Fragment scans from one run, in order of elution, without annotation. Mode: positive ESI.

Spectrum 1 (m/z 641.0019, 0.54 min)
{196.9417, 375}, {307.9739, 261}, {457.9792, 250}, {461.0945, 386}, {527.3961, 364}, {539.9692, 318}, {544.0449, 409}, {580.2807, 227}, {602.0427, 295}, {640.9924, 1000}

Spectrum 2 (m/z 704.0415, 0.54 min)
{277.9250, 64}, {312.9500, 110}, {319.9826, 72}, {460.9219, 99}, {480.8992, 87}, {622.0301, 206}, {632.9430, 70}, {644.0136, 1000}, {644.9979, 78}, {645.0302, 139}

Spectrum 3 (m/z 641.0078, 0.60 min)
{288.9088, 406}, {380.9483, 438}, {399.9418, 344}, {467.1795, 375}, {494.9434, 375}, {525.6436, 438}, {549.1807, 500}, {565.1047, 406}, {602.0278, 969}, {640.9991, 1000}

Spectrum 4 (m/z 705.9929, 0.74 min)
{113.9915, 91}, {247.9468, 156}, {303.8748, 74}, {374.9481, 71}, {513.2192, 80}, {537.0416, 89}, {602.0276, 118}, {644.0104, 1000}, {645.0101, 91}, {698.6509, 80}

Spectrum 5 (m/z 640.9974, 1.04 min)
{201.8333, 458}, {317.9890, 500}, {331.0430, 542}, {373.9972, 1000}, {431.0951, 479}, {481.1146, 563}, {484.9676, 521}, {502.9870, 563}, {506.9926, 687}, {602.0305, 792}

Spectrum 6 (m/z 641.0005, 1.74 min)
{292.9884, 469}, {302.9832, 484}, {332.0024, 375}, {412.9302, 484}, {452.4865, 375}, {468.5670, 375}, {490.9430, 453}, {524.9219, 391}, {602.0231, 703}, {641.0043, 1000}

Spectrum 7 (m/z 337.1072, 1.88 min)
{81.0654, 79}, {131.0002, 75}, {179.1121, 82}, {183.0714, 86}, {193.0745, 82}, {217.1058, 72}, {223.1358, 79}, {269.9872, 75}, {313.9580, 89}, {337.1071, 1000}

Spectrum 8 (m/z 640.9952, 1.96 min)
{205.9592, 833}, {229.0728, 722}, {360.8580, 861}, {388.8207, 639}, {483.6606, 639}, {483.9980, 833}, {548.9643, 1000}, {552.9990, 778}, {622.0204, 750}, {641.0040, 722}

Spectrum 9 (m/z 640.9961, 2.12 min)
{218.1642, 1000}, {237.0153, 853}, {321.9761, 735}, {339.0353, 971}, {381.0388, 735}, {401.9210, 1000}, {409.9911, 824}, {449.0989, 765}, {469.8688, 735}, {472.9383, 971}

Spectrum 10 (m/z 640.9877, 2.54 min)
{120.0919, 919}, {253.0901, 649}, {302.0315, 541}, {459.5437, 595}, {472.9002, 514}, {568.8509, 568}, {570.5840, 1000}, {572.0450, 676}, {574.8752, 865}, {583.6426, 541}

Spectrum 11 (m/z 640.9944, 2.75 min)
{153.0162, 358}, {274.0216, 284}, {296.9269, 253}, {326.1738, 263}, {372.0144, 263}, {383.7566, 347}, {500.9642, 253}, {602.0306, 589}, {617.9844, 284}, {640.9946, 1000}

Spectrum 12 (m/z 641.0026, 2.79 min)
{230.9901, 381}, {267.1474, 428}, {369.9336, 381}, {447.1028, 500}, {475.4264, 357}, {548.4811, 393}, {553.2188, 393}, {600.6409, 381}, {602.0252, 607}, {641.0021, 1000}

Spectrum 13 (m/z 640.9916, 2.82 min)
{148.0358, 1000}, {178.0569, 666}, {328.0535, 857}, {459.5258, 691}, {466.5274, 643}, {487.2035, 666}, {523.4666, 691}, {540.5114, 857}, {602.0139, 643}, {622.0222, 928}

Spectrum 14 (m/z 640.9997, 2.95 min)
{256.9799, 651}, {366.9556, 424}, {398.4911, 500}, {428.9080, 379}, {468.9290, 364}, {502.9439, 379}, {524.9641, 424}, {532.2833, 485}, {566.2316, 364}, {640.9995, 1000}

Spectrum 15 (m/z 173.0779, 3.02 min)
{84.9558, 190}, {90.9033, 71}, {125.0315, 164}, {125.9621, 93}, {141.0605, 68}, {149.0116, 93}, {153.0395, 74}, {155.1027, 141}, {156.0558, 87}, {173.0793, 1000}

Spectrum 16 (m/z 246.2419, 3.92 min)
{106.0834, 113}, {120.0393, 51}, {148.0895, 48}, {167.1389, 48}, {176.1040, 56}, {185.0439, 43}, {228.2287, 64}, {229.2316, 46}, {235.0850, 52}, {246.2439, 1000}

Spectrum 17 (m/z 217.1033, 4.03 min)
{85.0598, 120}, {111.0444, 60}, {133.9163, 82}, {150.0583, 141}, {174.9921, 63}, {177.0047, 76}, {192.9974, 72}, {217.1042, 1000}

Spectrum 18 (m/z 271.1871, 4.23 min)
{143.1086, 64}, {202.0734, 37}, {217.9797, 39}, {221.1151, 33}, {255.1694, 33}, {271.1869, 1000}

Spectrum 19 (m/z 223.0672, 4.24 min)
{91.0539, 677}, {133.0833, 824}, {140.0087, 618}, {142.0349, 824}, {147.1129, 912}, {155.1444, 706}, {180.9426, 677}, {182.9601, 1000}, {195.0313, 912}, {199.9920, 941}

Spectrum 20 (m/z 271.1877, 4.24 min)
{149.0675, 59}, {187.0065, 66}, {201.0430, 107}, {210.9711, 74}, {235.1443, 69}, {243.0526, 66}, {247.0099, 51}, {248.1185, 87}, {255.1033, 59}, {271.1862, 1000}

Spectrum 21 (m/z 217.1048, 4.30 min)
{128.9829, 72}, {131.0057, 75}, {146.9874, 75}, {176.0587, 109}, {181.0774, 69}, {190.9682, 69}, {194.8989, 97}, {204.0556, 100}, {207.0548, 69}, {217.1035, 1000}

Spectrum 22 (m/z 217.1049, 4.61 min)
{146.9955, 177}, {150.1016, 111}, {156.0990, 80}, {156.9797, 83}, {170.1193, 87}, {174.9897, 97}, {177.0031, 97}, {187.0308, 87}, {200.0587, 115}, {217.1043, 1000}

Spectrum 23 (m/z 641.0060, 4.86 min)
{253.0589, 860}, {281.0457, 744}, {317.0233, 1000}, {320.9373, 768}, {362.8834, 837}, {428.0760, 768}, {533.9446, 884}, {602.0186, 814}, {602.0502, 860}, {641.0042, 954}

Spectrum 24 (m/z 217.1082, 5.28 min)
{131.0032, 74}, {174.9845, 111}, {175.0736, 60}, {191.0567, 94}, {198.0304, 94}, {217.1064, 1000}

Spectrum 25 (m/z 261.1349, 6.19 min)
{112.0770, 563}, {155.9640, 969}, {201.0195, 719}, {253.8873, 563}, {259.1251, 1000}

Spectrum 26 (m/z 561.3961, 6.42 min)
{143.0822, 80}, {249.1308, 88}, {272.9096, 80}, {458.8950, 68}, {492.1867, 91}, {497.8963, 82}, {498.9895, 102}, {505.0926, 77}, {559.0158, 91}, {561.4005, 1000}

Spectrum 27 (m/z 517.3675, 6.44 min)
{101.0493, 83}, {143.0741, 75}, {156.9996, 66}, {177.1096, 63}, {337.9192, 77}, {366.9523, 89}, {384.1583, 103}, {442.6621, 95}, {515.3852, 63}, {517.3690, 1000}

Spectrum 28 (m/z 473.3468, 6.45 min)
{95.0836, 83}, {199.0505, 86}, {233.1556, 93}, {261.0146, 97}, {334.9870, 97}, {401.0906, 86}, {409.0042, 83}, {471.3155, 79}, {471.3545, 110}, {473.3475, 1000}

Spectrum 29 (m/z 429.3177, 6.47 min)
{95.0512, 68}, {111.1150, 71}, {120.0729, 76}, {136.9599, 66}, {279.0751, 66}, {307.0028, 84}, {310.2992, 68}, {362.6610, 81}, {381.4584, 109}, {429.3217, 1000}

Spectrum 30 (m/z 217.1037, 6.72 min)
{133.1228, 68}, {203.1019, 40}, {217.1051, 1000}

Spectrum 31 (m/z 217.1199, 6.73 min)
{128.9839, 436}, {133.9262, 1000}

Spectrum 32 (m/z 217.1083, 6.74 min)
{84.9296, 461}, {84.9587, 436}, {133.9267, 820}, {134.9251, 487}, {154.0978, 1000}, {164.1196, 410}, {170.9809, 692}, {177.0731, 615}, {196.9919, 538}

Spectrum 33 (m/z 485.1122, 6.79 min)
{99.9855, 86}, {134.9908, 86}, {191.0574, 86}, {209.0826, 86}, {270.1169, 113}, {278.1088, 86}, {296.2401, 80}, {323.9043, 116}, {479.1862, 110}, {485.1090, 1000}

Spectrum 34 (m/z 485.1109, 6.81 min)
{167.0563, 32}, {199.0862, 34}, {363.8118, 27}, {369.0780, 30}, {380.7949, 32}, {426.7627, 30}, {427.3247, 25}, {469.0110, 27}, {483.3757, 33}, {485.1122, 1000}

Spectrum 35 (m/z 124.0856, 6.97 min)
{78.0323, 62}, {84.9553, 70}, {106.0251, 62}, {113.9658, 85}, {115.9621, 60}, {124.0860, 1000}

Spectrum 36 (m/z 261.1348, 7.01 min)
{200.1037, 875}, {233.9828, 1000}

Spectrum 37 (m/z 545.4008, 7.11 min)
{91.0622, 81}, {100.9298, 57}, {165.1271, 53}, {233.8903, 189}, {414.1134, 55}, {431.0107, 60}, {449.2523, 67}, {502.0998, 93}, {516.4368, 57}, {545.3944, 1000}

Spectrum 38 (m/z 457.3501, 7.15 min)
{128.0687, 81}, {171.0920, 75}, {184.0743, 61}, {224.0643, 86}, {244.9824, 61}, {347.1497, 92}, {383.2442, 75}, {416.1333, 63}, {443.3060, 63}, {457.3563, 1000}

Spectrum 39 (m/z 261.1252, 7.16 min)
{80.9465, 500}, {177.9666, 1000}

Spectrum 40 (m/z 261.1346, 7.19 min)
{260.1742, 128}, {261.1308, 1000}

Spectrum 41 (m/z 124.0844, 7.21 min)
{123.0795, 139}, {123.0963, 78}, {124.0158, 53}, {124.0444, 111}, {124.0854, 1000}

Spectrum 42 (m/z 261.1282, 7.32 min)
{202.0526, 71}, {203.0278, 95}, {249.1596, 101}, {261.1301, 1000}

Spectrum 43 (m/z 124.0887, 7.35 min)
{83.0615, 64}, {97.0491, 49}, {102.9539, 39}, {107.0562, 39}, {113.9633, 163}, {124.0857, 1000}

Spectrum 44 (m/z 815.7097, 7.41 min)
{184.0738, 1000}, {186.0810, 63}, {206.1256, 79}, {223.2054, 45}, {366.7553, 71}, {629.4857, 57}, {764.4003, 47}, {813.2494, 73}, {813.6814, 89}, {815.6999, 278}

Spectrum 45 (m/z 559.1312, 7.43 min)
{224.0681, 34}, {225.0587, 37}, {281.0480, 48}, {283.0453, 28}, {356.7895, 28}, {357.0749, 40}, {371.0902, 27}, {372.1035, 69}, {373.1072, 54}, {559.1317, 1000}

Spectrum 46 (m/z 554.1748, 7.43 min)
{223.0661, 778}, {225.0466, 219}, {266.9986, 245}, {267.9993, 231}, {297.0818, 236}, {299.0638, 202}, {355.0696, 418}, {357.0616, 210}, {371.1012, 1000}, {372.1052, 377}

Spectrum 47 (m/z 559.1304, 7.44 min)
{225.0435, 47}, {226.0520, 25}, {301.0594, 35}, {357.0741, 35}, {371.1103, 25}, {372.1077, 39}, {373.1068, 75}, {374.0912, 38}, {446.2598, 42}, {559.1312, 1000}

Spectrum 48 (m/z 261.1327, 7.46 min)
{130.0723, 87}, {131.0839, 48}, {173.0932, 104}, {215.9431, 53}, {259.1165, 162}, {261.1311, 1000}

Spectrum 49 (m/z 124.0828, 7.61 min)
{107.0676, 109}, {124.0858, 1000}

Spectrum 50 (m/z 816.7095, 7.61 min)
{173.0392, 70}, {184.0720, 1000}, {441.3664, 57}, {546.0456, 55}, {565.0623, 55}, {721.5457, 72}, {797.1258, 61}, {813.6787, 143}, {814.6934, 117}, {816.7026, 172}

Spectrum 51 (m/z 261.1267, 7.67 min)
{216.0402, 1000}

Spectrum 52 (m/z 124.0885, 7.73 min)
{83.0579, 50}, {102.9538, 35}, {113.9659, 38}, {124.0857, 1000}

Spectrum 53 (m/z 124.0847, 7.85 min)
{107.0574, 58}, {124.0853, 1000}

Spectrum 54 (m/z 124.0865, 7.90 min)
{123.0896, 139}, {123.8760, 24}, {124.0416, 26}, {124.0864, 1000}

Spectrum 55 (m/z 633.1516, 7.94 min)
{171.0737, 75}, {201.1207, 71}, {226.0445, 124}, {269.1316, 75}, {269.9987, 78}, {371.0979, 96}, {432.0966, 81}, {629.4705, 81}, {630.1772, 75}, {633.1471, 1000}

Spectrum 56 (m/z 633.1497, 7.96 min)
{223.0610, 43}, {224.0622, 81}, {225.0524, 44}, {323.1994, 31}, {355.0720, 36}, {371.1031, 49}, {373.0965, 185}, {447.1207, 47}, {631.4178, 31}, {633.1494, 1000}

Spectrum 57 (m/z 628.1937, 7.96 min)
{207.0323, 377}, {223.0616, 724}, {225.0415, 738}, {266.9986, 271}, {297.0845, 220}, {299.0629, 262}, {355.0685, 549}, {356.0651, 240}, {371.0957, 1000}, {445.1183, 224}

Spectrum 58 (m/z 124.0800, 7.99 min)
{83.0593, 1000}

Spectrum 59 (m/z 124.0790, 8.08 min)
{82.0630, 545}, {83.0597, 1000}, {97.0416, 349}

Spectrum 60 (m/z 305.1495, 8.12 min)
{204.9571, 607}, {226.8987, 607}, {253.9948, 929}, {260.1083, 1000}

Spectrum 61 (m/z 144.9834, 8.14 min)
{103.9565, 86}, {121.9645, 1000}, {131.9420, 74}, {131.9598, 428}, {132.9633, 34}, {134.0641, 76}, {143.1059, 44}, {144.9812, 567}

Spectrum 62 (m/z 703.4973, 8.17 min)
{119.0580, 80}, {161.1124, 78}, {188.1054, 83}, {233.1791, 69}, {248.1632, 78}, {619.1386, 76}, {645.4882, 106}, {701.0728, 73}, {701.8176, 78}, {703.4965, 1000}

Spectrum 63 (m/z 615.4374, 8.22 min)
{121.0595, 77}, {247.9580, 70}, {268.9278, 183}, {274.9321, 101}, {297.1242, 68}, {557.4418, 80}, {600.4333, 82}, {612.1024, 73}, {613.6542, 75}, {615.4453, 1000}

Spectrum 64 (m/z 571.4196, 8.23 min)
{139.0056, 71}, {147.0404, 75}, {158.9711, 110}, {225.9283, 104}, {251.0953, 81}, {256.1400, 84}, {259.9445, 88}, {263.1196, 88}, {407.2501, 65}, {571.4207, 1000}

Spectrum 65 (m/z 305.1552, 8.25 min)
{134.0895, 45}, {213.0393, 60}, {267.1927, 63}, {272.1868, 54}, {303.1399, 45}, {305.1576, 1000}

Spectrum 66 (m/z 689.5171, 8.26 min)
{87.0427, 144}, {115.0699, 69}, {203.0527, 74}, {275.8634, 88}, {283.2298, 80}, {409.2957, 104}, {549.0061, 69}, {566.7692, 69}, {686.8058, 96}, {689.5214, 1000}

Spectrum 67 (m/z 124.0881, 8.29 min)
{83.0580, 66}, {107.0564, 22}, {115.9665, 50}, {124.0851, 1000}

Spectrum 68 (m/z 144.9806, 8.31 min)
{121.9654, 1000}, {131.9612, 645}, {144.9815, 453}

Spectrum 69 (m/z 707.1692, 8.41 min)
{207.0373, 64}, {208.0273, 69}, {247.1173, 62}, {355.7288, 69}, {359.0363, 77}, {374.1036, 71}, {386.3925, 84}, {522.4496, 71}, {704.6115, 206}, {707.1677, 1000}

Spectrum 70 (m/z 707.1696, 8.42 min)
{117.0887, 54}, {297.0828, 53}, {355.0698, 64}, {357.0697, 67}, {373.0964, 91}, {445.1164, 50}, {447.1109, 70}, {704.6100, 87}, {705.6180, 63}, {707.1695, 1000}

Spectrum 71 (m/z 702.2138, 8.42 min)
{223.0639, 372}, {225.0451, 225}, {281.0511, 309}, {285.0128, 225}, {297.0840, 275}, {355.0694, 375}, {356.0703, 294}, {371.0991, 1000}, {372.0954, 253}, {445.1205, 269}

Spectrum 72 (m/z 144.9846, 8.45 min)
{99.0416, 48}, {121.9649, 1000}, {123.9542, 38}, {127.9677, 55}, {131.9601, 507}, {132.9660, 48}

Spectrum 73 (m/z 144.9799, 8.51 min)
{121.9644, 1000}, {122.9655, 49}, {123.9635, 60}, {131.9593, 542}, {144.9814, 368}

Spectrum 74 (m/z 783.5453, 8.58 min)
{87.0429, 358}, {101.0915, 264}, {117.0926, 493}, {175.1318, 297}, {196.1330, 297}, {273.1898, 358}, {643.5334, 291}, {679.4569, 324}, {781.8849, 473}, {783.5436, 1000}

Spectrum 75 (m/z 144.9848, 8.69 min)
{121.9641, 1000}, {122.9617, 47}, {123.9659, 56}, {131.9602, 659}, {133.9599, 69}

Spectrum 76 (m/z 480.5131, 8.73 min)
{90.9815, 97}, {115.0504, 69}, {121.1012, 93}, {123.0811, 69}, {163.1489, 79}, {299.2344, 110}, {309.2046, 76}, {418.4004, 90}, {422.2129, 83}, {480.5142, 1000}

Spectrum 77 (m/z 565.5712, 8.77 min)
{282.2766, 451}, {283.2791, 120}, {285.2014, 142}, {299.3149, 123}, {309.3217, 174}, {310.3085, 640}, {311.3284, 132}, {327.3333, 184}, {329.2285, 132}, {565.5676, 1000}

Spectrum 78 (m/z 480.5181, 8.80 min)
{110.1010, 67}, {227.2122, 76}, {228.2327, 104}, {229.2284, 87}, {246.8406, 70}, {256.2747, 73}, {312.3319, 67}, {432.0383, 64}, {460.8946, 90}, {480.5162, 1000}

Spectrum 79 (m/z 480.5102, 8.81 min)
{179.0714, 60}, {209.0764, 46}, {228.2329, 41}, {253.0624, 43}, {279.1976, 43}, {284.1273, 52}, {314.9680, 43}, {383.2033, 55}, {478.3082, 58}, {480.5132, 1000}

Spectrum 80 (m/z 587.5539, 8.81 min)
{90.9786, 79}, {166.1241, 105}, {209.0783, 70}, {287.9479, 123}, {358.2616, 91}, {359.2848, 79}, {558.0144, 351}, {584.1779, 108}, {586.0484, 374}, {587.5508, 1000}

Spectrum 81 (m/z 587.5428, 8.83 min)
{80.9460, 141}, {99.0777, 76}, {173.0120, 94}, {259.1733, 100}, {274.9412, 115}, {357.8934, 109}, {548.9897, 106}, {558.0159, 282}, {585.4200, 82}, {587.5479, 1000}

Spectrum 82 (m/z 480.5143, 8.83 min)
{96.9202, 33}, {115.0378, 28}, {195.0647, 28}, {224.1021, 45}, {327.1743, 40}, {341.2054, 30}, {348.1919, 35}, {393.2782, 30}, {463.8282, 35}, {480.5151, 1000}

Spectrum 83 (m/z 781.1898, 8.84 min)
{99.0795, 99}, {137.1261, 89}, {356.0791, 83}, {357.0586, 86}, {374.1066, 99}, {429.0684, 87}, {430.0908, 97}, {446.1192, 97}, {447.1142, 99}, {781.1938, 1000}

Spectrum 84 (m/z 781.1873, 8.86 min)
{157.1118, 128}, {224.1669, 122}, {248.1624, 153}, {281.0483, 128}, {300.0586, 190}, {355.0751, 190}, {356.0654, 153}, {371.1025, 217}, {447.1140, 165}, {781.1931, 1000}

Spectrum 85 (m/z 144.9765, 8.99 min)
{103.9562, 40}, {121.9267, 27}, {121.9641, 1000}, {123.9383, 27}, {123.9640, 74}, {131.9599, 447}, {132.9599, 30}

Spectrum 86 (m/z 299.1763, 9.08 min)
{98.0679, 467}, {160.0852, 533}, {169.9896, 666}, {195.1293, 511}, {253.1844, 1000}, {254.1679, 711}, {263.1264, 578}, {279.1558, 489}, {297.1658, 933}, {297.2399, 933}

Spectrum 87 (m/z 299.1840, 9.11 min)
{120.9473, 85}, {183.1409, 150}, {190.9071, 68}, {229.1141, 78}, {240.0727, 68}, {253.1481, 85}, {276.0426, 81}, {282.1432, 91}, {297.1632, 85}, {299.1819, 1000}

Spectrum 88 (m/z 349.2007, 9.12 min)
{90.0619, 919}, {90.9778, 1000}, {114.0603, 892}, {158.0664, 541}, {190.8969, 514}, {273.9488, 676}, {275.1689, 649}, {347.1312, 595}, {347.3292, 432}

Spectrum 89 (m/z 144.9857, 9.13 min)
{103.9561, 26}, {104.0092, 29}, {121.9639, 1000}, {122.9713, 24}, {123.9634, 43}, {131.9616, 406}, {135.9645, 30}, {144.9825, 479}

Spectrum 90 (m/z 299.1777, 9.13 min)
{115.0819, 103}, {126.0974, 97}, {131.0840, 61}, {181.1268, 61}, {187.1210, 52}, {209.1873, 73}, {220.1795, 91}, {240.1184, 100}, {253.1819, 112}, {299.1819, 1000}

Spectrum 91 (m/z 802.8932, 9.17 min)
{101.0917, 232}, {117.0882, 309}, {137.1055, 280}, {166.1253, 280}, {175.1309, 266}, {190.9047, 217}, {233.1749, 285}, {313.1872, 217}, {520.8634, 227}, {802.8969, 1000}

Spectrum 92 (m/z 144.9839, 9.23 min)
{121.9646, 1000}, {122.9606, 23}, {123.9639, 28}, {131.9594, 410}, {132.1251, 20}, {133.9552, 20}, {144.9819, 365}

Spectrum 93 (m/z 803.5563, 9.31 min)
{115.0753, 330}, {215.1529, 199}, {262.2037, 172}, {291.2149, 271}, {349.2565, 226}, {387.1960, 158}, {486.6974, 167}, {710.0967, 163}, {801.5753, 163}, {803.5516, 1000}

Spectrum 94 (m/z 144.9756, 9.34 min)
{121.9651, 1000}, {122.9671, 20}, {123.9641, 74}, {131.9339, 26}, {131.9604, 321}, {133.9577, 29}, {144.9792, 244}

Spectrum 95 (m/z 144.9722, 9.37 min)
{121.9647, 1000}, {123.9621, 104}, {131.9604, 382}, {133.9589, 66}

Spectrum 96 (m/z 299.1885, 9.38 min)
{139.9802, 676}, {155.0858, 730}, {157.1174, 540}, {186.0023, 1000}, {190.1703, 621}, {253.1790, 676}, {255.2479, 621}, {256.2639, 972}, {257.1065, 730}, {284.1825, 567}

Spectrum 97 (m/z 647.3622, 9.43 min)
{175.1277, 134}, {317.2567, 105}, {630.6329, 108}, {637.3237, 105}, {644.4391, 217}, {644.6795, 331}, {644.9357, 125}, {645.3154, 108}, {645.4069, 145}, {647.3616, 1000}

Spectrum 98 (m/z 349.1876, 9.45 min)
{84.0747, 50}, {165.0531, 64}, {167.9200, 53}, {178.9406, 53}, {272.2652, 53}, {278.9968, 47}, {332.2174, 50}, {347.1781, 64}, {347.2883, 58}, {349.1837, 1000}

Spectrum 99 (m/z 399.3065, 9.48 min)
{115.9620, 123}, {123.0814, 120}, {229.9235, 197}, {246.8935, 104}, {267.1112, 117}, {318.9940, 97}, {347.9816, 113}, {368.9909, 87}, {397.1843, 136}, {399.3075, 1000}

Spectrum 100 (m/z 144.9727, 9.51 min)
{75.9488, 30}, {121.9649, 1000}, {123.9655, 30}, {131.9603, 576}, {133.9580, 70}

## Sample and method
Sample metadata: a blank or control run
